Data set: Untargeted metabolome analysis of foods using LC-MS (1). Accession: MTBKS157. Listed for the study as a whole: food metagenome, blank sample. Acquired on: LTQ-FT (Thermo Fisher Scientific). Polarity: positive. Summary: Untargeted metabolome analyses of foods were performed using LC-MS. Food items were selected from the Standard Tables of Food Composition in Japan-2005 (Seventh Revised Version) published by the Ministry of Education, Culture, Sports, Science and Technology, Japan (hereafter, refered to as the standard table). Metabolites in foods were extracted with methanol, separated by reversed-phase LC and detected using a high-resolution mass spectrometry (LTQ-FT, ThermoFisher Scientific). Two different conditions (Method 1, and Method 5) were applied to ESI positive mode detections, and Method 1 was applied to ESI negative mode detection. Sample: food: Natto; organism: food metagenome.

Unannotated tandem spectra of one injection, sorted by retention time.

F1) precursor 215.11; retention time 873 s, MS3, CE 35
| m/z | rel. int. |
|---|---|
| 130.4002 | 4 |
| 173.0361 | 100 |
| 196.9610 | 27 |

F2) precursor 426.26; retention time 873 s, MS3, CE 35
| m/z | rel. int. |
|---|---|
| 196.0940 | 40 |
| 223.9944 | 100 |
| 407.8603 | 8 |
| 409.2336 | 5 |

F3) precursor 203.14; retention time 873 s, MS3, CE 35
| m/z | rel. int. |
|---|---|
| 70.0255 | 100 |
| 115.8098 | 21 |
| 157.1756 | 9 |
| 174.4843 | 7 |
| 184.9861 | 69 |

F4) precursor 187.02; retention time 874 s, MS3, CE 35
| m/z | rel. int. |
|---|---|
| 69.8875 | 100 |
| 140.9212 | 5 |

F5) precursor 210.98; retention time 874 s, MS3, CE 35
| m/z | rel. int. |
|---|---|
| 125.8916 | 8 |
| 167.0419 | 6 |
| 183.0047 | 100 |

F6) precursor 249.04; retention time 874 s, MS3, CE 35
| m/z | rel. int. |
|---|---|
| 221.1568 | 100 |

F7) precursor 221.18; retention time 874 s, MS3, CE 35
| m/z | rel. int. |
|---|---|
| 73.8046 | 4 |
| 100.8821 | 26 |
| 120.1141 | 29 |
| 158.0263 | 8 |
| 159.9668 | 8 |
| 176.1979 | 100 |
| 177.1045 | 83 |
| 186.0508 | 9 |
| 203.0372 | 36 |

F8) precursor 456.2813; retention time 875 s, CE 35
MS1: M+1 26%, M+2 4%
| m/z | rel. int. |
|---|---|
| 244.1003 | 100 |

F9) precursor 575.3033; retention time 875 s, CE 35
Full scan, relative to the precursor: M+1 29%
| m/z | rel. int. |
|---|---|
| 217.0618 | 9 |
| 234.1844 | 6 |
| 331.2123 | 20 |
| 342.1964 | 9 |
| 349.2196 | 25 |
| 425.3165 | 7 |
| 443.2261 | 76 |
| 557.2992 | 100 |
| 558.3047 | 19 |

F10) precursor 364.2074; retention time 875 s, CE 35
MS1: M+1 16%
| m/z | rel. int. |
|---|---|
| 199.2046 | 6 |
| 215.2431 | 44 |
| 233.1059 | 100 |
| 318.1302 | 5 |
| 320.0375 | 7 |
| 336.1376 | 5 |
| 341.7773 | 5 |
| 346.2459 | 35 |
| 355.1024 | 30 |
| 356.2288 | 7 |

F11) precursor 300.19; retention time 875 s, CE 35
| m/z | rel. int. |
|---|---|
| 183.0430 | 11 |
| 187.0366 | 100 |
| 211.0910 | 76 |
| 282.2077 | 4 |

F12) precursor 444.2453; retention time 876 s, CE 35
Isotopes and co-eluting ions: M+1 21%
| m/z | rel. int. |
|---|---|
| 197.1178 | 5 |
| 203.0640 | 58 |
| 214.1771 | 8 |
| 224.1813 | 5 |
| 242.0943 | 39 |
| 245.1634 | 6 |
| 426.2129 | 100 |
| 427.2744 | 58 |
| 435.3726 | 9 |

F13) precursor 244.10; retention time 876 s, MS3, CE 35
| m/z | rel. int. |
|---|---|
| 129.9652 | 13 |
| 146.9681 | 100 |
| 226.0856 | 10 |
| 227.0688 | 97 |

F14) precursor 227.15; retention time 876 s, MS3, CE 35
| m/z | rel. int. |
|---|---|
| 70.0652 | 82 |
| 199.0385 | 100 |

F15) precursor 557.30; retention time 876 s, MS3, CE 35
| m/z | rel. int. |
|---|---|
| 285.1898 | 6 |
| 313.2448 | 6 |
| 331.1748 | 100 |
| 444.1794 | 10 |
| 539.2847 | 11 |
| 540.3011 | 14 |

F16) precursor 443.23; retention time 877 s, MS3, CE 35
| m/z | rel. int. |
|---|---|
| 129.9645 | 4 |
| 199.0604 | 8 |
| 215.0131 | 5 |
| 217.0523 | 100 |
| 227.0188 | 20 |
| 312.1977 | 7 |
| 330.2156 | 15 |
| 342.2594 | 29 |
| 415.2698 | 5 |
| 425.1789 | 23 |

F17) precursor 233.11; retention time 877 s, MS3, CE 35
| m/z | rel. int. |
|---|---|
| 215.0213 | 100 |

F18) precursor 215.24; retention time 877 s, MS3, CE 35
| m/z | rel. int. |
|---|---|
| 130.1276 | 6 |
| 169.0054 | 5 |
| 173.0682 | 100 |
| 179.6903 | 5 |
| 187.3822 | 4 |
| 197.1731 | 16 |

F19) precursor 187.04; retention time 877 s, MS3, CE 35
| m/z | rel. int. |
|---|---|
| 69.8883 | 100 |

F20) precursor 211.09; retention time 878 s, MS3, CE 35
| m/z | rel. int. |
|---|---|
| 125.7414 | 6 |
| 155.1689 | 4 |
| 183.0982 | 100 |

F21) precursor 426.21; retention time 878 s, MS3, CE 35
| m/z | rel. int. |
|---|---|
| 196.0721 | 48 |
| 224.0639 | 100 |

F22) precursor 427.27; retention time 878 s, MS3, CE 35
| m/z | rel. int. |
|---|---|
| 203.0426 | 100 |
| 409.3073 | 12 |

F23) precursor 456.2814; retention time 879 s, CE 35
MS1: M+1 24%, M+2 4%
| m/z | rel. int. |
|---|---|
| 244.1604 | 100 |

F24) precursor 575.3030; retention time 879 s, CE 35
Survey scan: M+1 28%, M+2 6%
| m/z | rel. int. |
|---|---|
| 216.9835 | 10 |
| 234.0434 | 5 |
| 331.1473 | 22 |
| 342.2162 | 9 |
| 349.1975 | 30 |
| 425.3326 | 9 |
| 443.2227 | 86 |
| 540.3677 | 4 |
| 557.3069 | 100 |
| 558.3603 | 20 |

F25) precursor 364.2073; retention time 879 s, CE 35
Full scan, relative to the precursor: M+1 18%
| m/z | rel. int. |
|---|---|
| 215.0697 | 35 |
| 233.0564 | 100 |
| 320.2515 | 9 |
| 328.1308 | 12 |
| 336.3788 | 11 |
| 341.8860 | 6 |
| 346.1504 | 39 |
| 347.1269 | 6 |
| 355.0223 | 10 |
| 355.7139 | 11 |

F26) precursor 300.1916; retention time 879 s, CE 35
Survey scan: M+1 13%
| m/z | rel. int. |
|---|---|
| 183.1082 | 12 |
| 187.0388 | 100 |
| 211.0952 | 70 |

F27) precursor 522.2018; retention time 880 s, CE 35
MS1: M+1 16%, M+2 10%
| m/z | rel. int. |
|---|---|
| 324.6940 | 23 |
| 343.0085 | 12 |
| 373.1003 | 9 |
| 435.3944 | 10 |
| 486.8076 | 100 |
| 503.2499 | 16 |
| 504.3033 | 54 |
| 504.9290 | 58 |
| 512.8057 | 11 |
| 513.9138 | 12 |

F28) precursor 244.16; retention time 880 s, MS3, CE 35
| m/z | rel. int. |
|---|---|
| 130.0277 | 12 |
| 147.0226 | 100 |
| 226.0433 | 10 |
| 227.0641 | 92 |

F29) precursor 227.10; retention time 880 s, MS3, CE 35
| m/z | rel. int. |
|---|---|
| 69.9040 | 38 |
| 115.5377 | 13 |
| 118.3866 | 11 |
| 199.1522 | 100 |

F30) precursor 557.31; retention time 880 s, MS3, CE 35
| m/z | rel. int. |
|---|---|
| 244.0896 | 4 |
| 285.1650 | 6 |
| 331.1645 | 100 |
| 425.1431 | 5 |
| 444.2968 | 6 |
| 539.2056 | 14 |
| 540.2618 | 21 |

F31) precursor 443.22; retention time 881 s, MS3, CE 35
| m/z | rel. int. |
|---|---|
| 199.1193 | 9 |
| 217.0978 | 100 |
| 227.0960 | 14 |
| 330.2086 | 18 |
| 342.2043 | 26 |
| 425.2553 | 23 |

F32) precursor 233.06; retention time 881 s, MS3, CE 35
| m/z | rel. int. |
|---|---|
| 129.1136 | 22 |
| 174.7446 | 14 |
| 215.1343 | 100 |

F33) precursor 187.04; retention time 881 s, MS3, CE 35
| m/z | rel. int. |
|---|---|
| 69.8822 | 100 |

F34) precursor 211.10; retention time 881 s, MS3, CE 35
| m/z | rel. int. |
|---|---|
| 182.9925 | 100 |

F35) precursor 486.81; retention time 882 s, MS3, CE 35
| m/z | rel. int. |
|---|---|
| 325.3210 | 82 |
| 330.2379 | 80 |
| 371.3534 | 50 |
| 373.2169 | 36 |
| 442.2326 | 41 |
| 458.2801 | 47 |
| 468.3460 | 45 |
| 469.1992 | 54 |
| 470.3594 | 100 |
| 471.0950 | 28 |

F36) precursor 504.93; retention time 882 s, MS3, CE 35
| m/z | rel. int. |
|---|---|
| 143.9095 | 30 |
| 202.9138 | 29 |
| 226.1610 | 28 |
| 323.0207 | 39 |
| 395.3778 | 35 |
| 416.4532 | 50 |
| 469.3014 | 30 |
| 474.8251 | 42 |
| 486.3480 | 28 |
| 487.2943 | 100 |

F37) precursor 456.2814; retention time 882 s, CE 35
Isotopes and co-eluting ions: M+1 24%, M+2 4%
| m/z | rel. int. |
|---|---|
| 244.1140 | 100 |

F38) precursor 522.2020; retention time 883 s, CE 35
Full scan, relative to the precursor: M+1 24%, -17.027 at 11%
| m/z | rel. int. |
|---|---|
| 324.8766 | 32 |
| 342.8575 | 8 |
| 435.1616 | 9 |
| 485.3751 | 9 |
| 486.3527 | 41 |
| 487.1358 | 100 |
| 503.2891 | 28 |
| 504.2333 | 38 |
| 504.8581 | 86 |
| 513.7204 | 11 |

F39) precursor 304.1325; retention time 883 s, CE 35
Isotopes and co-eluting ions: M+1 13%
| m/z | rel. int. |
|---|---|
| 126.9544 | 22 |
| 150.0351 | 9 |
| 154.9999 | 100 |
| 175.0555 | 17 |
| 214.9993 | 16 |
| 247.1543 | 9 |
| 258.0425 | 8 |
| 268.2067 | 7 |
| 286.0677 | 31 |
| 287.2540 | 20 |

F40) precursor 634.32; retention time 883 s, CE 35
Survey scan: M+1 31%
| m/z | rel. int. |
|---|---|
| 244.1857 | 100 |
| 324.2035 | 14 |
| 340.1093 | 11 |
| 358.2854 | 79 |
| 391.2363 | 12 |
| 460.3605 | 7 |
| 519.3635 | 7 |
| 532.1339 | 20 |
| 616.5257 | 17 |
| 617.4532 | 40 |

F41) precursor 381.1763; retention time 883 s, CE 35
| m/z | rel. int. |
|---|---|
| 221.1727 | 15 |
| 249.1078 | 100 |
| 363.2262 | 6 |

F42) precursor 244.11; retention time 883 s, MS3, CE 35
| m/z | rel. int. |
|---|---|
| 129.9721 | 13 |
| 147.0329 | 100 |
| 226.1797 | 10 |
| 227.1744 | 90 |

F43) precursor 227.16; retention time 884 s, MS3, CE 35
| m/z | rel. int. |
|---|---|
| 69.3578 | 33 |
| 70.4740 | 62 |
| 199.0727 | 100 |

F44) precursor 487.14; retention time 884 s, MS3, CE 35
| m/z | rel. int. |
|---|---|
| 126.7787 | 29 |
| 265.1938 | 20 |
| 306.2891 | 100 |
| 312.4193 | 21 |
| 324.9412 | 70 |
| 441.2326 | 26 |
| 451.3080 | 51 |
| 459.3824 | 55 |

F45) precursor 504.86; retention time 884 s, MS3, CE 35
| m/z | rel. int. |
|---|---|
| 274.1497 | 20 |
| 305.4207 | 22 |
| 318.1580 | 46 |
| 337.3518 | 42 |
| 354.8952 | 50 |
| 392.2655 | 50 |
| 418.2756 | 21 |
| 476.1479 | 31 |
| 486.2381 | 100 |
| 487.2857 | 28 |

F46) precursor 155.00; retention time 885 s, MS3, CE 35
| m/z | rel. int. |
|---|---|
| 69.9990 | 10 |
| 126.8801 | 100 |

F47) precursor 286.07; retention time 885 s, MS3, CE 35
| m/z | rel. int. |
|---|---|
| 185.0824 | 40 |
| 196.2158 | 21 |
| 201.0941 | 100 |
| 215.1315 | 50 |
| 226.0811 | 20 |
| 238.1945 | 11 |
| 240.3338 | 13 |
| 268.1196 | 77 |
| 269.2085 | 42 |
| 276.7216 | 9 |

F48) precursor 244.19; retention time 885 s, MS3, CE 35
| m/z | rel. int. |
|---|---|
| 129.0342 | 4 |
| 130.0021 | 17 |
| 147.0110 | 78 |
| 227.1023 | 100 |

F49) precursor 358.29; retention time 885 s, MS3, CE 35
| m/z | rel. int. |
|---|---|
| 212.2577 | 8 |
| 244.1389 | 22 |
| 322.5214 | 8 |
| 324.1839 | 13 |
| 340.2844 | 100 |
| 341.1744 | 43 |

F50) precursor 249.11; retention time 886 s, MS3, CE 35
| m/z | rel. int. |
|---|---|
| 221.1247 | 100 |

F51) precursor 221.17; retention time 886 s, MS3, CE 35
| m/z | rel. int. |
|---|---|
| 73.8540 | 5 |
| 101.0236 | 52 |
| 119.9995 | 76 |
| 143.2434 | 8 |
| 159.9459 | 23 |
| 176.0741 | 61 |
| 177.1838 | 100 |
| 186.4387 | 4 |
| 203.1416 | 43 |

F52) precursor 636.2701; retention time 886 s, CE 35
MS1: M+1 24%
| m/z | rel. int. |
|---|---|
| 244.1600 | 25 |
| 245.1547 | 17 |
| 324.8269 | 100 |
| 342.4132 | 7 |
| 343.1310 | 7 |
| 358.3212 | 12 |
| 359.1895 | 8 |
| 486.8074 | 51 |
| 617.6568 | 13 |
| 618.3694 | 26 |

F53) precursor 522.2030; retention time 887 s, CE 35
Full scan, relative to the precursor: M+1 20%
| m/z | rel. int. |
|---|---|
| 324.9113 | 23 |
| 342.8077 | 7 |
| 372.9965 | 6 |
| 435.2963 | 5 |
| 485.3271 | 5 |
| 486.8607 | 100 |
| 503.3414 | 11 |
| 504.3004 | 41 |
| 504.9694 | 40 |
| 512.9520 | 5 |

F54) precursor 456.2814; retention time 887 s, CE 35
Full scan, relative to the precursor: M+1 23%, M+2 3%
| m/z | rel. int. |
|---|---|
| 244.1290 | 100 |
| 245.1284 | 13 |

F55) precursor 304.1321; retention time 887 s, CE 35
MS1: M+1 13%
| m/z | rel. int. |
|---|---|
| 127.0028 | 25 |
| 150.0341 | 8 |
| 154.9674 | 100 |
| 175.0405 | 21 |
| 214.9687 | 22 |
| 247.2581 | 9 |
| 258.0249 | 12 |
| 268.0850 | 8 |
| 286.0591 | 37 |
| 287.1279 | 21 |

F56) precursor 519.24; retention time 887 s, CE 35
| m/z | rel. int. |
|---|---|
| 370.1272 | 19 |
| 371.1764 | 12 |
| 388.1166 | 10 |
| 409.9471 | 10 |
| 455.3682 | 9 |
| 456.2252 | 26 |
| 483.2496 | 44 |
| 484.1951 | 51 |
| 501.1986 | 100 |
| 502.2921 | 28 |

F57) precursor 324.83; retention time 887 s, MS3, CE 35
| m/z | rel. int. |
|---|---|
| 162.7359 | 56 |
| 307.0403 | 20 |
| 308.0295 | 100 |

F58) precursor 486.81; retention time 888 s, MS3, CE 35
| m/z | rel. int. |
|---|---|
| 192.4442 | 100 |
| 421.9996 | 78 |

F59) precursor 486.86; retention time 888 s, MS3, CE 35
| m/z | rel. int. |
|---|---|
| 242.3856 | 26 |
| 253.2515 | 50 |
| 306.3226 | 24 |
| 322.2117 | 23 |
| 324.1345 | 73 |
| 324.7382 | 40 |
| 374.4147 | 25 |
| 457.1118 | 32 |
| 458.0034 | 59 |
| 468.1320 | 100 |

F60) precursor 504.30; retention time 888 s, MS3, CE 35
| m/z | rel. int. |
|---|---|
| 183.0068 | 32 |
| 274.2801 | 41 |
| 316.3281 | 32 |
| 337.1426 | 29 |
| 340.3210 | 45 |
| 374.4489 | 38 |
| 438.3638 | 52 |
| 457.7057 | 33 |
| 486.3942 | 100 |
| 487.1800 | 42 |
